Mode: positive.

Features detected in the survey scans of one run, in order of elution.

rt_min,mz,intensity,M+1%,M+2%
0.14,186.956,2.4e1,-,-
0.16,135.947,1.8e1,-,-
0.20,158.963,6.8e1,-,-
0.21,128.952,3.9e1,-,-
0.23,118.943,1.5e1,-,-
0.25,135.942,1.6e1,-,-
0.27,145.930,2.3e1,-,-
0.27,102.092,2.2e1,-,-
0.31,117.935,2.4e1,-,-
0.33,186.956,2.1e1,-,-
0.34,155.003,2.0e1,-,-
0.35,159.967,1.3e1,-,-
0.38,118.945,1.6e1,-,-
0.45,155.000,2.2e1,-,-
0.47,128.955,3.5e1,-,-
0.56,155.006,1.5e1,-,-
0.58,128.949,2.4e1,-,-
0.61,135.946,1.3e1,-,-
0.63,142.964,1.9e1,-,-
0.64,128.952,2.6e1,-,-
0.66,186.961,2.5e1,-,-
0.68,146.167,2.9e1,-,-
0.70,297.949,4.3e1,-,-
0.70,698.872,4.1e1,-,-
0.70,783.827,3.0e1,-,-
0.70,798.832,2.1e1,-,-
0.70,810.851,1.7e1,-,-
0.70,928.313,1.2e1,-,-
0.71,245.020,6.7e1,-,-
0.71,869.844,6.1e1,-,-
0.71,499.909,5.7e1,-,-
0.71,127.025,4.7e1,-,-
0.71,298.940,4.4e1,-,-
0.71,556.868,4.3e1,-,-
0.71,700.806,4.2e1,-,-
0.71,586.886,3.9e1,-,-
0.71,110.310,3.6e1,-,-
0.71,442.882,3.3e1,-,-
0.71,812.848,3.3e1,-,-
0.71,983.820,3.0e1,-,-
0.71,203.971,2.9e1,-,-
0.71,171.067,2.1e1,-,-
0.72,441.878,5.6e1,-,-
0.72,582.900,5.3e1,-,-
0.72,557.859,4.7e1,-,-
0.72,752.867,4.6e1,-,-
0.72,468.912,3.6e1,-,-
0.72,871.820,3.3e1,-,-
0.72,841.839,3.1e1,-,-
0.72,482.862,3.1e1,-,-
0.72,153.035,3.1e1,-,-
0.72,697.871,2.8e1,-,-
0.72,985.804,2.7e1,-,-
0.72,471.911,2.5e1,-,-
0.72,265.931,2.3e1,-,-
0.72,117.947,2.3e1,-,-
0.72,983.340,1.4e1,-,-
0.72,424.870,1.3e1,-,-
0.73,214.918,6.1e1,-,-
0.73,130.044,5.5e1,-,-
0.73,123.043,5.4e1,-,-
0.73,555.864,5.2e1,-,-
0.73,131.042,3.3e1,-,-
0.73,655.851,2.4e1,-,-
0.73,336.923,2.1e1,-,-
0.73,484.861,1.7e1,-,-
0.73,105.964,1.6e1,-,-
0.74,112.970,5.4e1,-,-
0.74,682.830,3.7e1,-,-
0.74,328.899,1.5e1,-,-
0.80,938.553,3.7e1,-,-
0.80,965.517,3.7e1,-,-
0.84,343.097,3.3e1,-,-
0.84,101.073,2.4e1,-,-
0.85,133.061,4.4e1,-,-
0.85,120.069,5.5e1,-,-
0.86,177.062,6.1e1,-,-
0.87,118.089,3.3e1,-,-
0.87,897.019,1.6e1,-,-
0.88,203.056,5.4e1,-,-
0.89,221.030,1.9e1,-,-
0.91,255.107,6.5e1,-,-
0.91,111.045,4.3e1,-,-
0.92,204.090,5.1e1,-,-
0.92,651.254,4.1e1,-,-
0.92,106.051,3.2e1,-,-
0.93,271.085,6.8e1,-,-
0.93,364.073,6.4e1,-,-
0.93,109.030,5.4e1,-,-
0.93,259.085,5.1e1,-,-
0.93,643.181,5.1e1,-,-
0.93,306.131,4.9e1,-,-
0.93,638.219,4.8e1,-,-
0.93,152.060,4.8e1,-,-
0.93,690.193,4.2e1,-,-
0.93,115.042,4.1e1,-,-
0.93,324.063,3.5e1,-,-
0.93,1228.370,2.5e1,-,-
0.94,783.218,7.0e1,-,-
0.94,484.117,6.1e1,-,-
0.94,174.079,4.3e1,-,-
0.94,475.183,4.1e1,-,-
0.94,883.268,3.4e1,-,-
0.94,1209.895,3.0e1,-,-
0.94,664.697,2.6e1,-,-
0.94,900.222,2.6e1,-,-
0.95,462.189,6.8e1,-,-
0.95,673.181,5.0e1,-,-
0.95,1579.021,4.9e1,-,-
0.95,526.160,4.4e1,-,-
0.95,613.167,3.8e1,-,-
0.95,712.196,3.8e1,-,-
0.95,322.090,3.4e1,-,-
0.95,708.231,3.4e1,-,-
0.95,381.551,2.7e1,-,-
0.95,645.177,2.5e1,-,-
0.95,818.283,2.2e1,-,-
0.96,354.107,6.8e1,-,-
0.96,525.669,5.8e1,-,-
0.96,265.016,5.6e1,-,-
0.96,1545.383,3.1e1,-,-
0.96,806.192,4.0e1,-,-
0.96,576.089,3.4e1,-,-
0.96,1581.327,2.5e1,-,-
0.97,455.121,6.6e1,-,-
0.97,585.114,5.8e1,23,-
0.97,1139.252,3.6e1,-,-
0.97,837.138,3.6e1,-,-
0.97,1202.240,3.4e1,-,-
0.97,305.140,3.2e1,-,-
0.97,102.054,2.6e1,-,-
0.97,105.112,2.0e1,-,-
0.97,304.155,1.9e1,-,-
0.98,623.069,6.4e1,-,-
0.98,836.128,3.2e1,-,-
0.98,116.039,1.7e1,-,-
0.99,519.001,4.7e1,-,-
0.99,776.111,4.0e1,-,-
0.99,625.079,1.9e1,-,-
1.00,860.124,4.8e1,72,-
1.00,569.123,2.9e1,-,-
1.00,1203.250,2.6e1,-,-
1.00,1241.189,2.3e1,-,-
1.00,1213.197,1.3e1,-,-
1.01,463.067,4.4e1,-,-
1.01,511.118,2.2e1,-,-
1.01,115.040,1.8e1,-,-
1.01,486.034,1.4e1,-,-
1.01,247.046,5.2e1,-,-
1.01,1223.227,2.0e1,-,-
1.01,464.060,1.8e1,-,-
1.01,258.114,1.3e1,-,-
1.02,843.151,3.3e1,43,-
1.02,558.102,2.2e1,-,-
1.02,382.500,1.9e1,-,-
1.02,110.012,1.7e1,-,-
1.03,805.185,6.1e1,-,-
1.03,463.071,4.8e1,-,-
1.03,708.216,2.3e1,-,-
1.04,739.162,4.7e1,-,-
1.04,133.059,2.9e1,-,-
1.04,874.080,2.1e1,-,-
1.04,477.178,1.6e1,-,-
1.04,343.134,1.4e1,-,-
1.04,434.004,1.4e1,-,-
1.05,837.147,3.9e1,-,-
1.05,325.112,3.9e1,-,-
1.05,104.068,1.6e1,-,-
1.05,1407.435,1.4e1,-,-
1.06,455.120,4.6e1,-,-
1.06,325.120,3.9e1,-,-
1.06,775.142,3.6e1,-,-
1.06,707.229,3.3e1,-,-
1.06,175.118,2.7e1,-,-
1.06,432.170,2.2e1,-,-
1.06,531.074,2.0e1,-,-
1.06,210.944,1.5e1,-,-
1.06,845.146,1.4e1,-,-
1.07,396.037,6.2e1,-,-
1.07,264.022,2.8e1,-,-
1.07,275.995,4.2e1,-,-
1.08,141.965,1.3e1,-,-
1.09,463.062,4.2e1,-,-
1.09,495.017,3.6e1,-,-
1.09,494.017,1.9e1,-,-
1.10,174.898,1.3e1,-,-
1.12,348.071,1.8e1,-,-
1.12,304.152,1.4e1,-,-
1.12,102.093,1.7e1,-,-
1.13,576.111,2.6e1,-,-
1.13,324.017,2.3e1,-,-
1.14,325.109,2.3e1,-,-
1.14,115.043,2.2e1,-,-
1.14,558.105,1.3e1,-,-
1.16,102.058,2.5e1,-,-
1.18,150.061,2.3e1,-,-
1.18,306.004,1.8e1,-,-
1.19,544.103,2.1e1,-,-
1.20,365.107,6.6e1,-,-
1.20,157.013,3.4e1,-,-
1.20,265.015,2.5e1,-,-
1.20,145.054,2.1e1,-,-
1.21,543.128,4.2e1,-,-
1.21,189.037,2.7e1,-,-
1.21,433.017,1.7e1,-,-
1.22,489.195,3.7e1,-,-
1.23,325.045,6.9e1,-,-
1.23,133.033,1.3e1,-,-
1.25,396.040,5.3e1,-,-
1.25,139.012,2.2e1,-,-
1.25,837.134,1.8e1,44,-
1.26,836.136,1.5e1,-,-
1.27,739.161,2.7e1,-,-
1.27,109.031,1.3e1,-,-
1.28,495.016,3.9e1,-,-
1.28,397.042,2.2e1,-,-
1.28,145.050,2.1e1,-,-
1.29,383.079,6.7e1,-,-
1.29,147.076,5.0e1,-,-
1.29,441.027,1.8e1,-,-
1.29,101.025,1.6e1,-,-
1.30,515.131,1.9e1,-,-
1.31,152.058,6.9e1,-,-
1.32,115.042,3.5e1,-,-
1.32,338.108,1.9e1,-,-
1.32,335.069,1.5e1,-,-
1.33,136.063,6.1e1,-,-
1.33,157.017,4.6e1,-,-
1.33,503.210,4.6e1,-,-
1.34,134.047,3.3e1,-,-
1.34,124.041,3.1e1,-,-
1.34,602.078,1.2e1,-,-
1.35,167.001,1.9e1,-,-
1.36,127.039,3.3e1,-,-
1.36,275.993,3.2e1,-,-
1.37,263.018,5.5e1,-,-
1.37,130.970,1.4e1,-,-
1.38,492.169,2.3e1,-,-
1.40,490.176,1.3e1,-,-
1.40,123.057,1.9e1,-,-
1.40,247.041,1.8e1,-,-
1.43,189.038,2.4e1,-,-
1.44,113.967,1.8e1,-,-
1.47,227.016,2.7e1,-,-
1.47,442.980,1.4e1,-,-
1.48,277.038,5.8e1,-,-
1.48,141.018,2.9e1,-,-
1.48,664.119,1.8e1,-,-
1.49,143.036,5.3e1,-,-
1.49,405.989,4.8e1,-,-
1.49,189.041,2.5e1,-,-
1.50,113.028,6.9e1,-,-
1.50,125.025,4.8e1,-,-
1.50,222.063,4.2e1,-,-
1.50,588.068,3.1e1,-,-
1.50,462.977,2.2e1,-,-
1.50,123.012,1.9e1,-,-
1.50,485.038,1.7e1,-,-
1.51,185.009,4.5e1,-,-
1.51,263.956,2.9e1,-,-
1.51,426.015,2.4e1,-,-
1.51,157.015,6.3e1,-,-
1.51,215.023,3.5e1,-,-
1.51,451.990,3.0e1,-,-
1.52,111.009,5.6e1,-,-
1.52,589.072,4.1e1,-,-
1.52,147.027,2.5e1,-,-
1.52,291.962,2.2e1,-,-
1.52,116.070,1.7e1,-,-
1.53,248.031,3.0e1,-,-
1.53,293.575,2.7e1,-,-
1.53,187.108,2.6e1,-,-
1.53,287.981,1.9e1,-,-
1.54,674.190,4.3e1,40,-
1.54,102.092,2.4e1,-,-
1.54,726.108,1.4e1,-,-
1.55,229.156,5.4e1,-,-
1.56,143.959,1.3e1,-,-
1.57,175.107,2.5e1,-,-
1.59,130.970,2.1e1,-,-
1.60,263.022,1.6e1,-,-
1.61,256.127,3.6e1,-,-
1.61,155.010,1.3e1,-,-
1.62,228.967,3.2e1,-,-
1.63,261.064,1.7e1,-,-
1.65,381.084,5.8e1,-,-
1.67,365.099,1.2e1,-,-
1.68,130.972,1.8e1,-,-
1.70,170.083,1.4e1,-,-
1.75,182.080,4.9e1,-,-
1.78,141.959,5.2e1,-,-
1.78,113.970,2.3e1,-,-
1.78,158.964,4.2e1,-,-
1.78,172.060,1.7e1,-,-
1.80,337.094,3.6e1,-,-
1.80,148.060,3.1e1,-,-
1.80,127.039,1.4e1,-,-
1.81,385.092,4.6e1,-,-
1.81,696.085,4.4e1,-,-
1.81,538.127,4.4e1,-,-
1.81,190.070,4.2e1,-,-
1.81,290.567,1.9e1,-,-
1.81,568.129,1.9e1,-,-
1.81,106.055,1.2e1,-,-
1.82,278.569,2.4e1,-,-
1.82,409.089,1.5e1,-,-
1.84,816.283,2.2e1,-,-
1.84,166.061,4.3e1,-,-
1.85,205.114,2.3e1,-,-
1.87,524.196,6.8e1,-,-
1.88,119.051,4.8e1,-,-
1.88,189.957,3.5e1,-,-
1.88,538.123,3.5e1,-,-
1.89,241.157,6.6e1,22,-
1.89,289.974,5.8e1,-,-
1.89,355.076,4.2e1,-,-
1.89,199.949,1.3e1,-,-
1.89,346.059,4.4e1,-,-
1.89,221.096,3.2e1,-,-
1.89,219.050,2.1e1,-,-
1.89,450.200,1.8e1,-,-
1.91,247.131,3.1e1,-,-
1.91,233.151,2.9e1,-,-
1.92,169.016,4.8e1,-,-
1.92,322.092,3.8e1,-,-
1.92,142.051,3.1e1,-,-
1.92,111.025,1.4e1,-,-
1.93,170.046,4.4e1,-,-
1.96,260.162,4.8e1,-,-
1.97,121.069,2.6e1,-,-
1.99,219.137,5.1e1,-,-
1.99,237.089,1.5e1,-,-
2.00,130.966,2.5e1,-,-
2.03,258.148,4.5e1,-,-
2.03,116.069,4.1e1,-,-
2.03,474.223,3.5e1,-,-
2.03,193.125,1.3e1,-,-
2.04,284.106,6.3e1,-,-
2.04,116.073,4.4e1,-,-
2.05,288.193,1.8e1,-,-
2.05,137.047,2.4e1,-,-
2.05,435.196,1.7e1,-,-
2.12,184.061,2.1e1,-,-
2.12,201.126,1.3e1,-,-
2.12,130.050,1.3e1,-,-
2.16,422.112,6.7e1,-,-
2.16,230.164,1.9e1,-,-
2.16,203.136,3.5e1,-,-
2.18,481.113,2.5e1,-,-
2.20,128.954,3.4e1,-,-
2.20,569.140,2.5e1,-,-
2.20,111.019,1.4e1,-,-
2.22,113.965,5.1e1,-,-
2.22,155.004,1.8e1,-,-
2.22,150.054,2.4e1,-,-
2.23,150.058,2.3e1,-,-
2.25,355.155,2.4e1,-,-
2.26,306.045,3.9e1,-,-
2.27,351.106,6.5e1,-,-
2.27,160.076,5.2e1,-,-
2.27,335.133,5.8e1,-,-
2.27,209.044,3.4e1,-,-
2.30,538.132,4.5e1,27,-
2.31,140.049,2.0e1,-,-
2.33,189.125,6.5e1,-,-
2.33,186.956,2.4e1,-,-
2.33,158.963,6.1e1,-,-
2.36,145.930,1.2e1,-,-
2.37,130.967,3.8e1,-,-
2.39,217.157,6.4e1,-,-
2.40,179.049,1.9e1,-,-
2.42,121.087,2.6e1,-,-
2.42,263.087,1.8e1,-,-
2.43,321.101,5.6e1,-,-
2.43,328.202,3.3e1,-,-
2.44,128.950,3.2e1,-,-
2.44,187.062,1.8e1,-,-
2.45,138.054,2.9e1,-,-
2.45,169.055,1.9e1,-,-
2.49,130.967,3.8e1,-,-
2.49,128.954,3.4e1,-,-
2.49,443.164,3.2e1,-,-
2.49,102.093,2.5e1,-,-
2.49,116.071,4.7e1,-,-
2.50,465.107,4.9e1,-,-
2.54,128.952,3.0e1,-,-
2.55,135.100,2.2e1,-,-
2.55,149.057,4.4e1,-,-
2.55,103.054,4.1e1,-,-
2.55,276.160,1.2e1,-,-
2.56,565.168,2.5e1,-,-
2.56,389.201,1.7e1,-,-
2.57,452.173,3.5e1,-,-
2.58,745.384,2.7e1,-,-
2.59,195.123,4.1e1,-,-
2.59,374.210,2.2e1,-,-
2.60,338.103,5.6e1,-,-
2.60,113.966,5.4e1,-,-
2.65,382.171,3.9e1,-,-
2.66,155.032,5.7e1,-,-
